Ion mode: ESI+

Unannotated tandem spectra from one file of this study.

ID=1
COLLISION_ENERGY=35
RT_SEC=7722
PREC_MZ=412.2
Product m/z	I(rel) (%)
322.7	9
339.9	9
349.9	11
367.8	94
368.8	46
370.1	62
371.1	37
383.8	13
384.9	8
385.6	34
386.6	22
387.9	100
388.9	49
394.0	48
395.6	12
397.0	9
403.3	19
405.7	12

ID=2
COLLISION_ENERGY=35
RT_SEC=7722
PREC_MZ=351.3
Product m/z	I(rel) (%)
240.8	12
241.9	16
258.7	10
259.6	15
275.0	22
276.8	10
277.7	11
287.1	12
307.0	14
307.8	9
310.1	92
322.8	13
326.1	8
327.2	31
327.9	100
333.1	23
345.3	8
348.5	11

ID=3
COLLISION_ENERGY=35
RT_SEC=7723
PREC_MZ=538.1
Product m/z	I(rel) (%)
221.2	2
281.1	27
282.1	20
283.0	11
298.8	41
299.8	36
300.8	18
415.3	2
416.1	6
417.1	3
520.0	100
521.0	38

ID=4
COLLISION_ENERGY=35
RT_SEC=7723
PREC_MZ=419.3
Product m/z	I(rel) (%)
149.0	42
274.7	80
293.0	48
329.6	38
347.9	34
359.0	25
375.0	36
378.0	47
385.2	26
390.9	33
395.2	30
395.9	77
399.2	25
401.0	90
402.1	28
408.4	39
409.8	33
419.0	100

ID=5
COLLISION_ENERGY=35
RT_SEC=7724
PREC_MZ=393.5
Product m/z	I(rel) (%)
281.1	16
302.8	54
320.9	43
322.0	17
333.0	23
337.0	100
338.1	18
350.0	16
351.9	91
366.9	24
369.1	18
369.8	52
375.1	39
381.5	17
387.9	17
390.2	19
391.8	17
393.8	21

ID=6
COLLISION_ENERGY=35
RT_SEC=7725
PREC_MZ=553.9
Product m/z	I(rel) (%)
479.9	36
481.7	41
490.1	21
493.1	36
509.6	20
512.0	35
527.5	21
529.7	21
530.8	23
535.4	100
536.3	32
538.6	30
542.6	24
543.7	25
544.8	56
550.3	23
551.7	34
554.2	48

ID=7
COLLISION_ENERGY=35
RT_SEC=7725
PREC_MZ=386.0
Product m/z	I(rel) (%)
310.1	36
311.2	22
312.1	21
325.0	38
328.2	33
329.3	23
340.3	19
342.0	40
343.9	20
344.8	18
360.1	20
361.0	19
367.2	64
368.1	56
374.0	26
376.9	29
382.9	35
385.7	100

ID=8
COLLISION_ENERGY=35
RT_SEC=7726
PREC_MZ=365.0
Product m/z	I(rel) (%)
276.7	42
277.9	43
294.1	42
295.0	29
295.8	41
320.1	61
320.9	100
321.9	96
337.0	29
338.8	43
339.8	27
346.1	38
347.1	32
353.1	28
359.3	35
361.2	28
362.2	40
365.0	36

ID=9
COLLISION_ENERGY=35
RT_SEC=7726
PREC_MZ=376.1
Product m/z	I(rel) (%)
246.9	42
264.9	20
313.1	23
331.1	51
331.9	92
332.9	59
347.8	31
348.8	23
352.7	23
355.9	23
358.1	37
361.0	17
364.5	19
365.4	26
366.7	26
370.9	24
373.6	26
375.8	100

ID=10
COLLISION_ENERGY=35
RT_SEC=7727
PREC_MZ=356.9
Product m/z	I(rel) (%)
268.0	35
269.1	26
285.1	56
286.0	74
286.9	51
301.0	25
311.9	25
313.0	43
315.0	41
316.1	26
328.0	44
333.8	35
338.2	49
339.1	37
346.9	25
347.8	25
354.0	25
356.9	100

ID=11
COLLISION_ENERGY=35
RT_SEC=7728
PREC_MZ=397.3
Product m/z	I(rel) (%)
310.1	43
327.7	25
337.2	52
352.8	96
353.8	32
355.0	49
356.2	26
369.0	46
370.2	29
371.0	51
371.9	26
373.0	27
373.9	36
378.4	27
379.2	41
382.1	25
387.8	36
396.9	100

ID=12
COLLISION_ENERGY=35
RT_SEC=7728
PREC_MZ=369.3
Product m/z	I(rel) (%)
297.0	49
309.1	38
310.1	40
324.9	88
325.7	57
326.9	100
328.0	96
341.6	33
342.8	50
344.6	42
345.8	95
351.1	88
353.9	44
358.8	46
362.7	44
363.7	71
364.8	76
366.3	70

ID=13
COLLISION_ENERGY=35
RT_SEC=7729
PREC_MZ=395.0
Product m/z	I(rel) (%)
319.0	32
338.2	30
339.1	32
350.9	41
353.0	40
354.0	28
366.9	33
367.7	36
368.7	30
369.6	46
371.8	37
376.4	38
377.1	48
384.4	43
385.6	48
389.2	60
392.4	40
394.9	100

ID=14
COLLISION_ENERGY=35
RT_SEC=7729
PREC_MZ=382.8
Product m/z	I(rel) (%)
311.1	82
318.1	45
319.0	38
322.1	59
323.1	50
338.0	50
339.0	93
340.3	49
341.1	77
353.9	67
354.9	58
356.3	54
357.0	62
358.4	72
359.1	66
364.1	97
373.4	68
382.9	100

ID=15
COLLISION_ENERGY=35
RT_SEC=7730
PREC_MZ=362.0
Product m/z	I(rel) (%)
289.7	11
291.0	7
295.8	8
316.9	35
317.9	100
318.9	46
334.1	8
334.9	14
335.7	23
336.6	12
338.8	8
344.0	8
349.9	12
351.6	8
352.7	9
356.6	7
358.8	7
361.6	21

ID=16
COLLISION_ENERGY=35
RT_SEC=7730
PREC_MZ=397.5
Product m/z	I(rel) (%)
310.1	100
320.8	23
322.8	23
327.9	21
341.0	24
352.9	55
353.9	31
354.9	42
356.1	56
357.0	20
368.9	24
371.9	24
373.9	75
379.1	36
387.6	32
391.7	35
394.2	30
397.8	27

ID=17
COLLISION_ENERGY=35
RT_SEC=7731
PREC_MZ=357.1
Product m/z	I(rel) (%)
268.8	59
285.9	44
287.0	93
312.9	49
313.9	64
316.0	70
329.0	37
330.0	67
330.9	37
333.8	100
334.7	58
339.0	83
345.5	45
346.6	72
347.8	78
352.5	37
354.0	50
354.7	38

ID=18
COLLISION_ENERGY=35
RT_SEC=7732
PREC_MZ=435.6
Product m/z	I(rel) (%)
321.0	33
322.9	51
324.4	35
345.0	92
361.0	28
362.9	39
364.0	30
376.9	37
390.9	47
391.8	37
393.2	51
394.1	31
409.6	46
411.8	100
417.1	89
418.0	29
426.5	32
435.8	76

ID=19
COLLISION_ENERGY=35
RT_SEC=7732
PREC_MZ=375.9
Product m/z	I(rel) (%)
246.8	20
264.7	44
313.2	30
318.0	21
330.8	48
331.9	100
333.0	31
346.9	21
347.9	27
348.9	20
349.8	38
351.9	27
357.1	33
364.4	22
367.0	22
372.9	37
373.9	24
375.9	98

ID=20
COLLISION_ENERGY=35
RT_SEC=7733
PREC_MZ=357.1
Product m/z	I(rel) (%)
286.9	56
300.9	22
312.8	27
315.3	29
316.1	23
317.1	19
328.8	29
330.8	33
331.8	23
333.9	50
334.6	28
338.3	36
339.2	25
345.5	19
347.7	30
351.5	27
354.0	39
356.7	100

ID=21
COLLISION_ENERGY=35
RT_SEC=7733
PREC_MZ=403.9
Product m/z	I(rel) (%)
327.1	45
340.3	28
343.0	50
344.2	28
358.8	29
360.0	44
360.9	48
362.1	39
375.0	36
377.4	28
378.7	57
379.7	59
380.8	36
385.0	100
386.2	60
392.1	61
394.7	82
403.9	66

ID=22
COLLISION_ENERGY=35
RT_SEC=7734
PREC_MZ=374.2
Product m/z	I(rel) (%)
302.0	28
310.1	24
329.2	36
330.0	41
332.8	30
345.6	45
346.9	24
347.7	44
350.7	100
355.4	44
356.2	25
362.4	37
363.8	66
365.0	30
366.8	25
370.9	23
371.7	28
373.9	94

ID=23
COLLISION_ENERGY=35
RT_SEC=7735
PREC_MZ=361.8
Product m/z	I(rel) (%)
245.1	7
289.8	9
316.8	38
317.9	100
318.9	31
334.2	9
335.1	18
335.7	21
336.8	10
337.7	10
343.1	14
344.0	9
349.5	7
352.0	8
352.8	7
356.8	7
359.3	16
361.9	14

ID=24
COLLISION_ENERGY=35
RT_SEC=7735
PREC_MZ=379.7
Product m/z	I(rel) (%)
289.0	18
291.6	59
307.8	50
317.1	25
322.2	18
323.0	100
334.9	86
335.9	43
336.9	24
337.9	27
351.0	45
352.9	22
355.0	19
355.8	42
360.9	48
376.4	25
377.2	25
379.8	24

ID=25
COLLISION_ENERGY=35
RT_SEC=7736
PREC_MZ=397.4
Product m/z	I(rel) (%)
307.2	31
310.2	60
323.1	33
325.0	43
333.1	27
336.9	33
340.7	47
353.0	100
354.0	30
354.9	42
356.0	71
368.7	51
370.0	52
370.8	54
371.5	53
374.0	83
379.1	69
382.8	30

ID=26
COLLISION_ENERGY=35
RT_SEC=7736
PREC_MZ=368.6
Product m/z	I(rel) (%)
177.0	26
278.0	29
279.9	21
294.0	26
324.0	34
324.9	41
327.0	64
339.7	24
344.9	100
346.0	22
350.1	91
351.2	21
354.0	32
362.7	57
364.0	25
365.3	22
366.2	23
368.7	61

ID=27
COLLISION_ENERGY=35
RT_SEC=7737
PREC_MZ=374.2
Product m/z	I(rel) (%)
246.9	31
310.0	35
318.0	40
329.7	100
331.1	38
333.0	38
345.9	41
346.8	33
347.8	31
350.8	90
351.8	33
355.2	45
355.9	70
362.0	47
363.8	37
364.9	37
368.4	45
371.1	56

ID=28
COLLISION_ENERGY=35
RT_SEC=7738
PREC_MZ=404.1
Product m/z	I(rel) (%)
313.6	28
327.2	50
350.5	28
359.1	26
359.9	56
360.8	42
361.9	40
363.0	46
375.8	33
377.9	26
378.8	50
380.8	66
385.6	100
386.4	45
393.6	40
394.8	52
402.1	46
403.9	94

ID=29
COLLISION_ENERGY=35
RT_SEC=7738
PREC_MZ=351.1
Product m/z	I(rel) (%)
241.9	37
306.7	74
308.0	40
310.1	62
324.8	42
325.8	39
327.2	51
327.8	95
332.4	45
333.2	52
339.2	27
341.3	31
342.2	41
343.9	27
345.4	42
347.7	37
348.7	29
350.7	100

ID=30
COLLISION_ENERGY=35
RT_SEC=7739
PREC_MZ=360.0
Product m/z	I(rel) (%)
284.9	32
286.9	37
289.0	47
296.0	37
315.0	67
315.9	100
317.0	80
332.1	39
333.7	43
334.5	37
336.7	50
341.1	77
342.0	39
349.7	35
350.8	66
354.9	48
356.9	71
360.1	66
